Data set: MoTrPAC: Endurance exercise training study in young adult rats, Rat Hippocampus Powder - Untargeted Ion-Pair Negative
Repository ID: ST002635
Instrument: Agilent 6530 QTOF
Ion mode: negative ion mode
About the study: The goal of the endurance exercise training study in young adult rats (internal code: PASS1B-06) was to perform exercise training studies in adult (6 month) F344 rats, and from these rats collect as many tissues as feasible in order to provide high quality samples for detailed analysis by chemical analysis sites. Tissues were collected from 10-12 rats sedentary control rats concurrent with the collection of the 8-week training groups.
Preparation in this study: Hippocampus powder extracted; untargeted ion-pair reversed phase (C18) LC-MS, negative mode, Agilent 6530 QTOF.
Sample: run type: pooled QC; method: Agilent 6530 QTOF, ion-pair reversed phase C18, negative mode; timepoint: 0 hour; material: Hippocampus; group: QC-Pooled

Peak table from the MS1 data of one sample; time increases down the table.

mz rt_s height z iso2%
585.255 892 3.6e3 1 -
1089.987 892 2.4e3 - -
582.281 892 2.1e3 1 -
928.292 892 1.6e3 - -
818.499 892 1.4e3 - -
826.469 892 1.4e3 - -
578.285 895 3.5e3 - -
834.985 895 3.2e3 - -
957.357 895 3.1e3 1 -
411.136 895 2.5e3 - -
591.348 895 2.3e3 - -
977.420 895 1.7e3 1 -
667.571 895 1.5e3 - -
143.981 895 1.3e3 - -
297.131 895 1.3e3 - -
1043.331 895 1.1e3 - -
1091.529 896 3.7e3 - -
714.245 896 3.6e3 1 -
892.449 896 3.5e3 1 -
1071.466 896 3.4e3 1 -
691.208 896 3.2e3 - -
949.098 896 2.9e3 1 -
1034.066 896 2.8e3 1 -
389.281 896 2.4e3 - -
552.286 896 2.1e3 - -
470.227 896 2.0e3 - -
1156.436 896 1.9e3 1 -
1119.037 896 1.8e3 1 -
130.935 896 1.8e3 - -
303.210 896 1.8e3 - -
594.258 896 1.5e3 - -
770.228 896 1.5e3 - -
773.204 896 1.5e3 - -
1039.960 896 1.1e3 - -
475.292 896 1.0e3 - -
621.259 896 1.0e3 - -
607.240 897 3.5e3 - -
826.408 897 2.8e3 - -
483.237 897 2.6e3 - -
799.216 897 2.2e3 - -
597.262 897 2.2e3 - -
884.187 897 2.0e3 1 -
1026.487 897 1.9e3 - -
708.297 897 1.8e3 - -
969.157 897 1.5e3 - -
848.389 897 1.3e3 - -
823.551 897 1.2e3 - -
954.421 897 1.0e3 - -
1166.605 897 9.9e2 - -
712.277 897 9.6e2 - -
1180.004 897 9.5e2 - -
882.550 897 9.2e2 - -
496.313 901 3.5e3 1 -
604.355 901 3.1e3 - -
570.284 901 3.0e3 - -
656.424 901 2.7e3 - -
691.299 901 2.5e3 - -
925.166 901 2.3e3 - -
586.259 901 2.1e3 - -
555.304 901 1.7e3 - -
688.326 901 1.7e3 - -
769.325 901 1.5e3 - -
766.353 901 1.1e3 - -
476.278 901 1.1e3 - -
657.271 901 9.2e2 - -
720.424 902 2.1e3 - -
494.332 902 2.0e3 - -
882.533 902 1.9e3 1 -
493.338 902 1.8e3 - -
836.253 902 1.6e3 - -
660.348 902 1.2e3 1 -
401.898 902 1.2e3 - -
967.506 902 1.0e3 1 -
840.483 902 1.0e3 - -
1116.191 902 9.6e2 - -
921.230 902 8.6e2 - -
337.206 903 2.3e3 - -
570.330 903 1.6e3 - -
491.324 903 1.5e3 - -
568.352 903 1.2e3 - -
666.299 903 1.2e3 - -
934.043 903 1.1e3 - -
985.001 903 9.8e2 - -
519.366 903 9.7e2 - -
1006.207 903 8.9e2 - -
568.254 904 3.3e3 1 -
509.155 904 2.7e3 1 -
554.300 904 1.7e3 - -
767.261 904 1.6e3 - -
727.378 904 1.5e3 1 -
421.203 904 1.5e3 - -
852.239 904 1.4e3 - -
1103.999 904 1.4e3 - -
758.424 904 1.3e3 - -
738.208 904 1.3e3 - -
1019.021 904 1.2e3 - -
565.275 904 1.2e3 - -
663.325 904 1.0e3 - -
937.214 904 9.8e2 - -
692.311 904 9.1e2 - -
